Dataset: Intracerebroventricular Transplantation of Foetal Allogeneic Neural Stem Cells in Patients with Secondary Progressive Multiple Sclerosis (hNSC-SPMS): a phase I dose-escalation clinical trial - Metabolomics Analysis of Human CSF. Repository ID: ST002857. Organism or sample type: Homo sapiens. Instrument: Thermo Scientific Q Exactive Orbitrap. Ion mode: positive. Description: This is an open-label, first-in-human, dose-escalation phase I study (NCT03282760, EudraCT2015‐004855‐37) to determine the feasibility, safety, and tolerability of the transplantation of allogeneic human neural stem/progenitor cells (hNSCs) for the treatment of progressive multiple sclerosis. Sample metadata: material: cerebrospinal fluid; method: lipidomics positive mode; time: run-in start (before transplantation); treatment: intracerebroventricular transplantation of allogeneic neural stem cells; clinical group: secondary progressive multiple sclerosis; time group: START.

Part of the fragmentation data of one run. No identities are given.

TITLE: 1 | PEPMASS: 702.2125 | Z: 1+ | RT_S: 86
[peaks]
Mz 52.9498 Int 49
Mz 53.0522 Int 53
Mz 60.9306 Int 56
Mz 83.0730 Int 51
Mz 91.0580 Int 100
Mz 135.9507 Int 54
Mz 225.0441 Int 77
Mz 355.0680 Int 73
Mz 359.0278 Int 82
Mz 401.4167 Int 62
Mz 435.9966 Int 62
Mz 681.7343 Int 72
END

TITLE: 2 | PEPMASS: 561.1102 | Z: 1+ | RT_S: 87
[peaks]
Mz 68.8969 Int 42
Mz 524.2696 Int 43
Mz 553.7602 Int 53
Mz 561.1093 Int 100
END

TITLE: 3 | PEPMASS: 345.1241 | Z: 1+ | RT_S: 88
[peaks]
Mz 53.9791 Int 11
Mz 65.0008 Int 13
Mz 68.0931 Int 12
Mz 69.0546 Int 13
Mz 80.9262 Int 11
Mz 104.9926 Int 44
Mz 189.8170 Int 12
Mz 261.0296 Int 100
Mz 303.0578 Int 27
END

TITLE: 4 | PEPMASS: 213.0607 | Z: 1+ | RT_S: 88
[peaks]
Mz 50.7269 Int 29
Mz 55.2864 Int 29
Mz 59.8230 Int 29
Mz 60.3461 Int 29
Mz 70.2206 Int 32
Mz 72.5165 Int 34
Mz 84.3947 Int 29
Mz 163.2613 Int 40
Mz 171.0152 Int 48
Mz 171.0314 Int 100
Mz 189.0801 Int 34
END

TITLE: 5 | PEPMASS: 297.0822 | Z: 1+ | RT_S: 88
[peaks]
Mz 73.0477 Int 12
Mz 91.0580 Int 23
Mz 225.0426 Int 13
Mz 265.0194 Int 9
Mz 266.9991 Int 19
Mz 281.0509 Int 30
Mz 283.0302 Int 100
END

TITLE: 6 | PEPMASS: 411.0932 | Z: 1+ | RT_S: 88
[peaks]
Mz 56.5944 Int 1
Mz 66.5362 Int 1
Mz 92.6035 Int 1
Mz 135.6069 Int 1
Mz 307.2217 Int 2
Mz 411.0934 Int 100
END

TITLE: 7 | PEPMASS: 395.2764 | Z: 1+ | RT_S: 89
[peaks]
Mz 113.9368 Int 27
Mz 127.0882 Int 21
Mz 210.1212 Int 31
Mz 395.2758 Int 100
END

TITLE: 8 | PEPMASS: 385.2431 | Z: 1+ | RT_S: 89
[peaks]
Mz 62.9208 Int 17
Mz 66.0377 Int 18
Mz 84.1212 Int 15
Mz 107.0488 Int 21
Mz 122.0567 Int 18
Mz 175.0457 Int 100
END

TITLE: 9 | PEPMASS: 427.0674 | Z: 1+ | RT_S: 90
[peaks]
Mz 182.1830 Int 70
Mz 221.8659 Int 73
Mz 259.3243 Int 88
Mz 301.9962 Int 100
END

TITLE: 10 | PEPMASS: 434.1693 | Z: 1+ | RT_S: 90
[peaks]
Mz 64.9394 Int 72
Mz 78.9604 Int 61
Mz 91.0583 Int 94
Mz 101.0066 Int 77
Mz 111.9611 Int 76
Mz 186.9993 Int 77
Mz 223.0624 Int 100
Mz 328.2977 Int 77
Mz 345.9791 Int 99
END

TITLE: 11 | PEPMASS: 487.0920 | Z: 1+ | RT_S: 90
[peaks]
Mz 54.2784 Int 77
Mz 57.6642 Int 89
Mz 69.6348 Int 100
Mz 71.7433 Int 86
Mz 198.7757 Int 91
END

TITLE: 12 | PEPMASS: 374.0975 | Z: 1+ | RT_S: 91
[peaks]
Mz 73.0477 Int 18
Mz 74.0470 Int 4
Mz 75.0449 Int 5
Mz 91.0580 Int 100
Mz 92.0575 Int 16
Mz 92.0617 Int 13
Mz 93.0548 Int 25
Mz 280.8807 Int 4
Mz 286.0101 Int 17
Mz 287.0076 Int 22
Mz 288.0078 Int 35
Mz 306.0187 Int 5
Mz 356.0683 Int 4
Mz 358.0677 Int 28
END

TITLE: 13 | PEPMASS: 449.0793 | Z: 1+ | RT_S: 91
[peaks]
Mz 73.0476 Int 13
Mz 89.1085 Int 13
Mz 91.0580 Int 100
Mz 107.9934 Int 14
Mz 108.9717 Int 15
Mz 124.0064 Int 14
Mz 133.9039 Int 13
Mz 217.0256 Int 13
Mz 266.8023 Int 13
Mz 344.9765 Int 53
Mz 361.0246 Int 15
Mz 363.0231 Int 59
Mz 395.8557 Int 15
END

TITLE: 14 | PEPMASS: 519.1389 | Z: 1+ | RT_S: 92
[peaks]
Mz 56.3674 Int 42
Mz 57.1124 Int 40
Mz 63.1217 Int 47
Mz 66.5981 Int 56
Mz 77.9221 Int 49
Mz 80.6076 Int 43
Mz 81.4331 Int 45
Mz 100.2620 Int 50
Mz 106.5113 Int 48
Mz 119.6029 Int 46
Mz 120.7720 Int 47
Mz 139.7698 Int 47
Mz 198.0159 Int 58
Mz 299.0611 Int 100
END

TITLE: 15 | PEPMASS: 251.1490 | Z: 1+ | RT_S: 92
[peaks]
Mz 149.0448 Int 13
Mz 167.0554 Int 100
Mz 169.0345 Int 5
Mz 209.1023 Int 22
END

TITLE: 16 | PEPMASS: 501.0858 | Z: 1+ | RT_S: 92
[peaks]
Mz 74.0892 Int 73
Mz 126.9037 Int 71
Mz 351.8006 Int 100
Mz 399.6620 Int 79
END

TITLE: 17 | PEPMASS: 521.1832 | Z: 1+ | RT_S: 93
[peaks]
Mz 59.0613 Int 100
END

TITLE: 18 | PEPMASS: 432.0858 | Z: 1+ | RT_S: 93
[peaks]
Mz 73.0476 Int 23
Mz 91.0579 Int 100
Mz 92.0575 Int 18
Mz 142.0188 Int 11
Mz 167.0555 Int 31
Mz 176.8979 Int 13
Mz 307.3222 Int 13
Mz 360.0288 Int 16
Mz 361.0249 Int 26
Mz 362.0272 Int 62
END

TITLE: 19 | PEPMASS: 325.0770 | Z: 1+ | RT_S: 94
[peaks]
Mz 61.9266 Int 5
Mz 72.9624 Int 5
Mz 80.9128 Int 6
Mz 83.0043 Int 6
Mz 132.8568 Int 6
Mz 138.8299 Int 6
Mz 283.0305 Int 10
Mz 284.0544 Int 6
Mz 285.0099 Int 24
Mz 301.0607 Int 15
Mz 302.0601 Int 100
END

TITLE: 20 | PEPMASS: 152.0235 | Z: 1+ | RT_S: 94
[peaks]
Mz 57.7839 Int 87
Mz 60.0934 Int 79
Mz 73.1139 Int 100
Mz 76.2267 Int 88
Mz 83.4145 Int 80
Mz 95.7315 Int 92
Mz 104.0486 Int 95
END

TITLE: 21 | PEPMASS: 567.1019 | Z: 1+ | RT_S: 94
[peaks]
Mz 167.1313 Int 84
Mz 172.0302 Int 90
Mz 178.9164 Int 77
Mz 266.9784 Int 100
Mz 518.0935 Int 87
END

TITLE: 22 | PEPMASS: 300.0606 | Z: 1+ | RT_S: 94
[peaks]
Mz 91.0580 Int 2
Mz 228.0429 Int 1
Mz 231.1626 Int 1
Mz 267.9995 Int 1
Mz 269.9986 Int 2
Mz 282.0514 Int 4
Mz 284.0251 Int 6
Mz 285.0292 Int 1
Mz 286.0289 Int 11
Mz 300.0623 Int 100
END

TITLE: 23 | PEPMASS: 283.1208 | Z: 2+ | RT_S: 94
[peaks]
Mz 223.0635 Int 60
Mz 225.0427 Int 100
Mz 227.0220 Int 11
Mz 301.0594 Int 13
END

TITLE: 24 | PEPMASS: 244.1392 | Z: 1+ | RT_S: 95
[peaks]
Mz 101.0090 Int 8
Mz 119.0192 Int 100
Mz 124.0249 Int 5
Mz 137.0295 Int 65
Mz 142.0351 Int 58
Mz 160.0455 Int 31
Mz 161.0658 Int 81
Mz 179.0764 Int 70
Mz 184.0816 Int 5
Mz 228.0417 Int 12
END

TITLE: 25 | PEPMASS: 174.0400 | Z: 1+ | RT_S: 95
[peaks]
Mz 57.5579 Int 8
Mz 59.6108 Int 11
Mz 66.0743 Int 9
Mz 75.0305 Int 9
Mz 76.1951 Int 9
Mz 79.3815 Int 9
Mz 129.7435 Int 10
Mz 161.7776 Int 13
Mz 169.0348 Int 100
END

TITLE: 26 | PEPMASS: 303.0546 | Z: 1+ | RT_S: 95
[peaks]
Mz 54.9059 Int 8
Mz 225.0612 Int 19
Mz 227.0397 Int 23
Mz 245.1214 Int 11
Mz 303.0568 Int 100
END

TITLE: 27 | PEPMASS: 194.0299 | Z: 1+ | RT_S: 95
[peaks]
Mz 51.9420 Int 19
Mz 64.8880 Int 24
Mz 166.0437 Int 26
Mz 169.0511 Int 25
Mz 170.0356 Int 54
Mz 170.0530 Int 70
Mz 170.2053 Int 26
Mz 171.0143 Int 50
Mz 171.0314 Int 100
Mz 171.0486 Int 31
END

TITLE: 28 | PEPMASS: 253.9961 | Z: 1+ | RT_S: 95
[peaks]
Mz 103.0897 Int 53
Mz 110.8832 Int 60
Mz 169.0361 Int 60
Mz 169.0534 Int 98
Mz 170.0373 Int 100
Mz 170.0523 Int 84
END

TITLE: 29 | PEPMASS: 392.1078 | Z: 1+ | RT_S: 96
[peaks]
Mz 73.0476 Int 22
Mz 91.0580 Int 100
Mz 92.0571 Int 20
Mz 167.0554 Int 18
Mz 224.0638 Int 32
Mz 225.0419 Int 21
Mz 225.0616 Int 40
Mz 226.0434 Int 31
Mz 227.0400 Int 30
Mz 228.0421 Int 20
Mz 301.0590 Int 33
Mz 302.0597 Int 36
Mz 345.9750 Int 16
Mz 360.0280 Int 25
END

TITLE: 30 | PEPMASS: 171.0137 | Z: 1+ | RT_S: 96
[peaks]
Mz 89.0715 Int 100
Mz 104.9257 Int 29
END

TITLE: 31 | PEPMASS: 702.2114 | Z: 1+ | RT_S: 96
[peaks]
Mz 70.9710 Int 51
Mz 91.0578 Int 69
Mz 145.9371 Int 66
Mz 145.9489 Int 61
Mz 212.1966 Int 66
Mz 355.0695 Int 100
Mz 359.0249 Int 70
Mz 672.5253 Int 62
END

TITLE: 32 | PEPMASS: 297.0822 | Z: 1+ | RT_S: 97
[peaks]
Mz 73.0476 Int 13
Mz 91.0579 Int 19
Mz 225.0429 Int 15
Mz 265.0209 Int 8
Mz 266.9994 Int 13
Mz 281.0506 Int 33
Mz 283.0302 Int 100
END

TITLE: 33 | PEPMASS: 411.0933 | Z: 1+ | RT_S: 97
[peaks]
Mz 59.0612 Int 3
Mz 62.9719 Int 2
Mz 118.1316 Int 2
Mz 120.1218 Int 2
Mz 133.9944 Int 2
Mz 169.1146 Int 2
Mz 183.2150 Int 2
Mz 257.1646 Int 2
Mz 411.0937 Int 100
END

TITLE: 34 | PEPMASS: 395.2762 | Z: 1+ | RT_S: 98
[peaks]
Mz 52.8437 Int 6
Mz 52.9251 Int 7
Mz 86.2142 Int 8
Mz 153.4177 Int 10
Mz 160.2388 Int 7
Mz 169.4451 Int 9
Mz 174.1271 Int 8
Mz 210.4380 Int 10
Mz 395.2773 Int 100
END

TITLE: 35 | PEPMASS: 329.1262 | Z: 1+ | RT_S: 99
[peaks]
Mz 50.9855 Int 10
Mz 99.1046 Int 10
Mz 104.9928 Int 30
Mz 227.0225 Int 100
Mz 229.0013 Int 18
Mz 247.0116 Int 13
Mz 264.0306 Int 13
Mz 268.9785 Int 20
END

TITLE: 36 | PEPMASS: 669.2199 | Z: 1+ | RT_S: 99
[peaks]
Mz 54.0765 Int 32
Mz 59.0612 Int 100
Mz 93.9248 Int 36
Mz 149.9892 Int 34
Mz 159.0151 Int 33
Mz 205.7877 Int 42
Mz 206.1384 Int 45
Mz 407.6891 Int 41
END

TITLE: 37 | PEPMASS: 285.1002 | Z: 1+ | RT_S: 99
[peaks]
Mz 225.0426 Int 100
Mz 225.0619 Int 56
Mz 226.0435 Int 9
Mz 227.0211 Int 22
Mz 227.0407 Int 99
Mz 229.0011 Int 6
Mz 229.0199 Int 6
END

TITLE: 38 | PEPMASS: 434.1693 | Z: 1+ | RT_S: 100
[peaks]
Mz 60.9355 Int 54
Mz 61.8912 Int 50
Mz 91.0581 Int 100
Mz 152.9419 Int 55
Mz 429.9467 Int 57
END

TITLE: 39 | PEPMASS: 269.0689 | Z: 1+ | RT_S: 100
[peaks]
Mz 91.9468 Int 12
Mz 96.0277 Int 14
Mz 104.9928 Int 51
Mz 139.0033 Int 13
Mz 167.0551 Int 100
Mz 209.1026 Int 28
Mz 227.0217 Int 73
Mz 227.0410 Int 21
Mz 229.0018 Int 52
Mz 247.0130 Int 23
END

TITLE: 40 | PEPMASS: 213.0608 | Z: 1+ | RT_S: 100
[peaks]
Mz 58.3712 Int 22
Mz 58.7379 Int 21
Mz 60.1254 Int 23
Mz 78.7677 Int 22
Mz 96.5514 Int 24
Mz 171.0142 Int 94
Mz 171.0316 Int 100
END

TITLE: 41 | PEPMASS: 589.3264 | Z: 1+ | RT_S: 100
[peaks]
Mz 51.7974 Int 35
Mz 57.4244 Int 30
Mz 59.0612 Int 100
Mz 66.3832 Int 38
Mz 75.1045 Int 35
Mz 78.2250 Int 34
Mz 102.3317 Int 42
Mz 361.1369 Int 39
END

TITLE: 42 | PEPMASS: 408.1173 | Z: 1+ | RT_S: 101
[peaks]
Mz 53.0652 Int 7
Mz 55.0420 Int 8
Mz 73.0476 Int 30
Mz 91.0579 Int 100
Mz 253.1383 Int 10
Mz 342.9961 Int 13
Mz 344.9759 Int 34
Mz 359.0288 Int 87
END

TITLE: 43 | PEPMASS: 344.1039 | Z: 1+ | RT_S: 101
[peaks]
Mz 50.0222 Int 9
Mz 75.8719 Int 10
Mz 79.0577 Int 10
Mz 149.9787 Int 12
Mz 170.1946 Int 12
Mz 245.0949 Int 12
Mz 286.0076 Int 15
Mz 302.0593 Int 100
END

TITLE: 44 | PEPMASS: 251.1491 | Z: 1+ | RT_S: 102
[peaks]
Mz 149.0449 Int 13
Mz 167.0555 Int 100
Mz 169.0352 Int 4
Mz 209.1025 Int 20
END

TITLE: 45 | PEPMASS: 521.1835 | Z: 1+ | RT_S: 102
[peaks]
Mz 59.0613 Int 100
Mz 127.8735 Int 6
Mz 225.0435 Int 9
Mz 299.0604 Int 16
Mz 341.1045 Int 6
END

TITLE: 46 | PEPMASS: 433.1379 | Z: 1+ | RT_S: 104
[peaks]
Mz 73.0476 Int 25
Mz 87.9709 Int 21
Mz 91.0580 Int 100
Mz 97.0563 Int 24
Mz 344.9773 Int 38
Mz 346.1489 Int 26
Mz 359.0275 Int 29
END

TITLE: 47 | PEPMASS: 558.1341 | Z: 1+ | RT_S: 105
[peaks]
Mz 54.0710 Int 4
Mz 73.0476 Int 13
Mz 91.0580 Int 100
Mz 193.0262 Int 4
Mz 239.8553 Int 5
Mz 404.9413 Int 12
Mz 418.9942 Int 14
Mz 430.8609 Int 4
END

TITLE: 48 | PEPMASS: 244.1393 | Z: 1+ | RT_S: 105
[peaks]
Mz 101.0088 Int 10
Mz 119.0192 Int 100
Mz 137.0296 Int 66
Mz 142.0350 Int 54
Mz 160.0456 Int 29
Mz 161.0660 Int 74
Mz 179.0764 Int 63
END

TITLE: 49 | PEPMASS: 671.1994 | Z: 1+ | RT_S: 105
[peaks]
Mz 59.0613 Int 100
Mz 101.1236 Int 12
Mz 252.1850 Int 12
Mz 475.0477 Int 14
END

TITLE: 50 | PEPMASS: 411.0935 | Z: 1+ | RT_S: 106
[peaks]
Mz 59.0613 Int 13
Mz 143.8970 Int 11
Mz 236.9163 Int 12
Mz 271.7112 Int 13
Mz 411.0941 Int 100
END

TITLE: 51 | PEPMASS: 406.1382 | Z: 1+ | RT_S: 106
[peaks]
Mz 66.5958 Int 62
Mz 87.9685 Int 68
Mz 202.3622 Int 100
Mz 214.4295 Int 77
Mz 236.5302 Int 74
Mz 349.1782 Int 80
END

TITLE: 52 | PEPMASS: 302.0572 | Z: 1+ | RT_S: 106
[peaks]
Mz 107.8723 Int 24
Mz 128.1052 Int 22
Mz 224.0639 Int 33
Mz 226.0434 Int 42
Mz 286.0233 Int 29
Mz 302.0586 Int 100
END

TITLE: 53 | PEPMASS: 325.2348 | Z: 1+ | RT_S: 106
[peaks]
Mz 72.5856 Int 49
Mz 121.1697 Int 58
Mz 299.6195 Int 64
Mz 302.0597 Int 100
Mz 323.3819 Int 50
END

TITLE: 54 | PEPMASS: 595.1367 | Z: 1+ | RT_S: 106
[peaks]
Mz 57.3736 Int 55
Mz 59.0613 Int 100
Mz 89.4172 Int 59
Mz 97.6263 Int 54
Mz 102.9900 Int 70
Mz 152.4623 Int 69
Mz 517.8579 Int 85
END

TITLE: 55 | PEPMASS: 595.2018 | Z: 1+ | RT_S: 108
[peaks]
Mz 59.0613 Int 100
END

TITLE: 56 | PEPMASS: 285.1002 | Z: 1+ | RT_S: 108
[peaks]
Mz 225.0427 Int 100
Mz 225.0619 Int 28
Mz 227.0213 Int 17
Mz 227.0407 Int 61
Mz 229.0201 Int 6
Mz 268.9788 Int 7
END

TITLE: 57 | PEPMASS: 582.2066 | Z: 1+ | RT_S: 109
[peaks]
Mz 54.5998 Int 58
Mz 59.7564 Int 54
Mz 62.9825 Int 93
Mz 76.7325 Int 72
Mz 106.8330 Int 68
Mz 142.4076 Int 61
Mz 355.0695 Int 100
Mz 416.5141 Int 71
END

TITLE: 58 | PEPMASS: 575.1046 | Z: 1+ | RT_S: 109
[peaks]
Mz 51.0123 Int 69
Mz 147.8898 Int 82
Mz 150.9302 Int 94
Mz 157.9983 Int 81
Mz 171.0489 Int 85
Mz 326.7892 Int 100
Mz 373.2325 Int 89
END

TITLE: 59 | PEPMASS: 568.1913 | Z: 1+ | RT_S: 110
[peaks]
Mz 87.8777 Int 70
Mz 101.1169 Int 82
Mz 148.0256 Int 74
Mz 161.0887 Int 72
Mz 167.0549 Int 100
Mz 231.2562 Int 72
Mz 335.8802 Int 94
Mz 355.0701 Int 77
END

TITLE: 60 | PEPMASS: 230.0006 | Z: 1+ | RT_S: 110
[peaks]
Mz 58.3064 Int 90
Mz 87.1209 Int 75
Mz 91.2738 Int 84
Mz 111.6330 Int 100
Mz 114.9223 Int 92
Mz 132.3812 Int 86
Mz 163.6650 Int 89
END

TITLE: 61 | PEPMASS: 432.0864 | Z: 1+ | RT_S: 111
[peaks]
Mz 54.0279 Int 19
Mz 73.0476 Int 29
Mz 91.0579 Int 100
Mz 345.9747 Int 37
Mz 362.0271 Int 54
Mz 418.2130 Int 27
END

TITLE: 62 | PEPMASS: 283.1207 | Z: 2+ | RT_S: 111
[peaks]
Mz 223.0635 Int 59
Mz 225.0427 Int 100
Mz 227.0220 Int 11
Mz 301.0592 Int 8
END

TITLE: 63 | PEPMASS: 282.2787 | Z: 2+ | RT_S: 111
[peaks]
Mz 57.0707 Int 7
Mz 69.0708 Int 9
Mz 81.0706 Int 6
Mz 83.0863 Int 14
Mz 95.0860 Int 7
Mz 97.1016 Int 10
Mz 100.0762 Int 6
Mz 223.0637 Int 22
Mz 225.0430 Int 29
Mz 247.2428 Int 10
Mz 265.2528 Int 8
Mz 282.2796 Int 18
Mz 284.0308 Int 28
Mz 300.0625 Int 100
END

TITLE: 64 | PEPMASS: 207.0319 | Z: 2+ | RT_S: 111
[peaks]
Mz 72.1472 Int 6
Mz 101.5627 Int 6
Mz 130.3523 Int 6
Mz 143.0368 Int 10
Mz 161.0454 Int 8
Mz 167.0565 Int 8
Mz 225.0429 Int 100
Mz 227.0220 Int 20
END

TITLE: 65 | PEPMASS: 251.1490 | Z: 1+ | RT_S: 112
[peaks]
Mz 149.0447 Int 13
Mz 167.0554 Int 100
Mz 169.0347 Int 4
Mz 209.1024 Int 22
END

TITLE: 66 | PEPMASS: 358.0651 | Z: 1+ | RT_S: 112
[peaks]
Mz 73.0476 Int 6
Mz 91.0579 Int 25
Mz 92.0575 Int 7
Mz 93.0549 Int 6
Mz 191.1067 Int 9
Mz 282.0523 Int 7
Mz 284.0320 Int 8
Mz 286.0085 Int 4
Mz 287.0076 Int 6
Mz 288.0067 Int 11
Mz 299.0606 Int 16
Mz 300.0622 Int 100
Mz 358.0682 Int 10
END

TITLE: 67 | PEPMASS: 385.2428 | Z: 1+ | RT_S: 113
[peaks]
Mz 59.2810 Int 24
Mz 62.8802 Int 23
Mz 64.6021 Int 23
Mz 81.2830 Int 26
Mz 144.2813 Int 24
Mz 175.0449 Int 100
Mz 201.7255 Int 25
Mz 218.7059 Int 23
Mz 228.6733 Int 25
END

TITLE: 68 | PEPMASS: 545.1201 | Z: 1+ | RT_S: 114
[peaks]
Mz 55.9166 Int 29
Mz 149.9705 Int 31
Mz 219.2007 Int 29
Mz 273.8568 Int 34
Mz 299.0649 Int 52
Mz 396.7007 Int 28
Mz 469.0685 Int 60
Mz 485.0988 Int 100
Mz 487.0786 Int 81
END

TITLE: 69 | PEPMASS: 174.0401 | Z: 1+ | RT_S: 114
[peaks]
Mz 51.4048 Int 11
Mz 53.8063 Int 14
Mz 57.9994 Int 14
Mz 84.5445 Int 18
Mz 151.0251 Int 18
Mz 169.0348 Int 100
END

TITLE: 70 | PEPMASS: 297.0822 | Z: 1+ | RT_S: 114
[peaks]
Mz 73.0476 Int 13
Mz 91.0579 Int 14
Mz 225.0429 Int 13
Mz 265.0200 Int 6
Mz 266.9989 Int 17
Mz 281.0504 Int 34
Mz 283.0302 Int 100
END

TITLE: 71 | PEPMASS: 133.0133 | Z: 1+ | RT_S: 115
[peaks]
Mz 78.8939 Int 30
Mz 86.0970 Int 53
Mz 87.1005 Int 100
Mz 91.0580 Int 48
Mz 91.0956 Int 31
Mz 102.0921 Int 41
Mz 123.9465 Int 34
END

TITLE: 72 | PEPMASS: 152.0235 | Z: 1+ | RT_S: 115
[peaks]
Mz 50.0740 Int 82
Mz 58.0754 Int 81
Mz 62.0050 Int 100
Mz 69.9053 Int 96
END

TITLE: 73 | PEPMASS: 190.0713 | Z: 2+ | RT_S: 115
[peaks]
Mz 149.0448 Int 11
Mz 167.0554 Int 100
Mz 169.0347 Int 23
END

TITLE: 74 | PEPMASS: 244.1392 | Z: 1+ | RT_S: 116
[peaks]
Mz 101.0088 Int 10
Mz 119.0192 Int 100
Mz 137.0295 Int 63
Mz 142.0349 Int 64
Mz 160.0454 Int 38
Mz 161.0658 Int 96
Mz 179.0764 Int 85
Mz 184.0817 Int 6
Mz 228.0410 Int 14
END

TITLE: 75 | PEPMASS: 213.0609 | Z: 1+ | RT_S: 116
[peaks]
Mz 60.8984 Int 19
Mz 170.0324 Int 26
Mz 171.0136 Int 74
Mz 171.0316 Int 100
Mz 171.0495 Int 50
Mz 196.1139 Int 26
Mz 211.2261 Int 22
END

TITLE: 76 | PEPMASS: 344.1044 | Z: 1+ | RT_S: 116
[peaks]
Mz 76.9598 Int 4
Mz 286.0104 Int 15
Mz 301.0587 Int 13
Mz 302.0601 Int 100
END

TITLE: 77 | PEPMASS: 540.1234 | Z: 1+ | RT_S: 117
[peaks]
Mz 73.0476 Int 19
Mz 91.0580 Int 100
Mz 93.0549 Int 16
Mz 167.0551 Int 19
Mz 223.0642 Int 22
Mz 225.0423 Int 19
Mz 285.0088 Int 21
Mz 287.0056 Int 19
Mz 299.0616 Int 26
Mz 356.0705 Int 14
Mz 357.0660 Int 21
Mz 358.0667 Int 37
Mz 418.9951 Int 73
Mz 489.0579 Int 15
END

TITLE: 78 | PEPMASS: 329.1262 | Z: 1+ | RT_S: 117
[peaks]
Mz 61.0179 Int 11
Mz 75.0786 Int 13
Mz 92.8574 Int 11
Mz 104.9929 Int 19
Mz 227.0223 Int 100
Mz 227.0415 Int 17
Mz 229.0020 Int 21
Mz 247.0112 Int 30
Mz 268.9783 Int 44
END

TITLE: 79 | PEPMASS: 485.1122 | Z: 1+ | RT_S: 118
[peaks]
Mz 54.0691 Int 1
Mz 55.0593 Int 1
Mz 222.1349 Int 2
Mz 485.1125 Int 100
END

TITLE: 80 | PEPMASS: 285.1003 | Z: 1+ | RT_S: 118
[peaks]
Mz 225.0426 Int 100
Mz 225.0619 Int 39
Mz 226.0426 Int 6
Mz 227.0212 Int 18
Mz 227.0406 Int 78
Mz 229.0010 Int 5
Mz 229.0205 Int 6
Mz 247.0119 Int 4
Mz 268.9782 Int 5
END

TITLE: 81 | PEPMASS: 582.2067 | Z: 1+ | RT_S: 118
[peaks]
Mz 57.8937 Int 79
Mz 68.0820 Int 90
Mz 169.9883 Int 98
Mz 462.4481 Int 100
END

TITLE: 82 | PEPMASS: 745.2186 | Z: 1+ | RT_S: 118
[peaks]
Mz 59.0613 Int 100
Mz 65.4304 Int 25
Mz 68.7792 Int 22
Mz 78.8243 Int 23
Mz 95.3170 Int 25
Mz 108.2886 Int 22
Mz 301.6776 Int 27
Mz 474.9268 Int 27
END

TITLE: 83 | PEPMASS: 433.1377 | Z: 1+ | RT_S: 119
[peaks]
Mz 70.9295 Int 4
Mz 73.0475 Int 22
Mz 91.0580 Int 100
Mz 93.0548 Int 16
Mz 118.0826 Int 5
Mz 342.9967 Int 11
Mz 344.9765 Int 23
Mz 346.9753 Int 12
Mz 353.0028 Int 5
Mz 356.1572 Int 5
Mz 359.0283 Int 24
Mz 406.2015 Int 6
END

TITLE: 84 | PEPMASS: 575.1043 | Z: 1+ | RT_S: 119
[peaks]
Mz 77.8900 Int 80
Mz 96.9744 Int 100
Mz 181.1293 Int 85
Mz 217.8407 Int 95
Mz 412.4256 Int 93
Mz 460.0617 Int 97
END

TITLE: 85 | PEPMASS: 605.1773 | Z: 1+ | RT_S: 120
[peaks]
Mz 96.8613 Int 44
Mz 121.9104 Int 46
Mz 144.1425 Int 52
Mz 471.0409 Int 51
Mz 531.0753 Int 75
Mz 545.1165 Int 100
Mz 563.1345 Int 50
Mz 572.0862 Int 56
END

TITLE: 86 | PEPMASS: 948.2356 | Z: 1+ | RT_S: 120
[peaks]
Mz 244.1800 Int 65
Mz 275.0226 Int 79
Mz 560.7463 Int 85
Mz 743.4749 Int 100
Mz 837.7490 Int 87
END

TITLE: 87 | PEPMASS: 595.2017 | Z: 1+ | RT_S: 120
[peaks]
Mz 59.0613 Int 100
END

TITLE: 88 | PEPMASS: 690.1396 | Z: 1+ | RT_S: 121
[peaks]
Mz 52.0822 Int 6
Mz 73.0475 Int 19
Mz 91.0579 Int 64
Mz 166.9123 Int 8
Mz 167.0555 Int 80
Mz 269.9030 Int 7
Mz 418.9982 Int 14
Mz 460.9497 Int 21
Mz 478.9587 Int 19
Mz 518.9341 Int 9
Mz 534.9702 Int 100
Mz 552.9766 Int 26
END

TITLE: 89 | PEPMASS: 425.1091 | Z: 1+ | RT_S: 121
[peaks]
Mz 59.6907 Int 23
Mz 73.1174 Int 27
Mz 91.5050 Int 32
Mz 109.6251 Int 26
Mz 200.8040 Int 33
Mz 425.1080 Int 100
END

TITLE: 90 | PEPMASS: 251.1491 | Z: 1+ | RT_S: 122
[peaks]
Mz 149.0450 Int 13
Mz 167.0555 Int 100
Mz 209.1026 Int 22
END

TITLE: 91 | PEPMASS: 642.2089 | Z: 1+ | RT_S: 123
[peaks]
Mz 52.5592 Int 45
Mz 54.4725 Int 46
Mz 86.7025 Int 57
Mz 128.9617 Int 54
Mz 129.4127 Int 57
Mz 246.3181 Int 53
Mz 355.4565 Int 54
Mz 512.5896 Int 100
END
